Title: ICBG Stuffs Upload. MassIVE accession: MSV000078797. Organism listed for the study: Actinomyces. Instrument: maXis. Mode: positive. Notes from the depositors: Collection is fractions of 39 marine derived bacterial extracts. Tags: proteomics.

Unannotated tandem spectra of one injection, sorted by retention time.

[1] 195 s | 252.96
mz,intensity
116.99,35
138.96,43
180.92,57
181.92,35
198.93,58
216.94,100
234.95,98
234.98,56
235.17,52
252.95,83

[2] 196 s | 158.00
mz,intensity
88.96,31
97.96,27
98.46,27
107.46,27
115.97,28
124.97,58
133.98,100
134.94,68
134.97,48
142.99,42

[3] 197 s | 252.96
mz,intensity
156.97,23
172.97,25
176.85,23
180.92,38
192.68,30
198.93,100
208.92,43
216.94,50
234.95,79
252.95,32

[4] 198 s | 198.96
mz,intensity
68.13,25
99.02,28
120.95,100
122.95,25
138.95,34
142.24,26
156.96,78
158.97,27
170.97,26
174.98,36

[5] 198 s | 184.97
mz,intensity
88.96,23
97.96,39
106.96,42
115.97,30
124.97,62
125.47,37
133.98,100
142.98,42
147.95,24
152.95,31

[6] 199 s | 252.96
mz,intensity
84.23,21
155.92,23
167.92,21
180.92,26
198.93,100
208.93,25
216.94,96
217.94,21
234.95,82
252.96,35

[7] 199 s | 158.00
mz,intensity
83.32,27
88.95,25
90.95,28
106.96,27
115.97,44
116.46,25
116.93,27
116.97,29
133.98,100
143.48,28

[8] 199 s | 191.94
mz,intensity
110.97,51
116.93,100
133.98,65
134.94,55
150.92,38
152.95,59
153.97,46
160.91,40
180.94,58
188.96,44

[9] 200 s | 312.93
mz,intensity
219.91,36
246.90,47
258.90,82
269.91,48
276.91,70
278.90,41
281.41,45
294.93,100
296.92,43
301.16,42

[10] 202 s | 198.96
mz,intensity
69.04,28
100.86,28
120.95,47
128.95,27
138.95,49
140.95,39
156.97,63
158.54,32
158.97,42
174.97,100

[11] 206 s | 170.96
mz,intensity
53.45,23
86.45,25
97.96,49
112.85,31
116.93,100
133.98,40
134.94,23
150.92,24
152.95,44
170.96,22

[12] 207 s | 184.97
mz,intensity
97.96,27
106.96,32
124.97,53
128.97,31
133.98,100
134.97,38
140.97,24
143.48,25
163.97,29
172.97,28
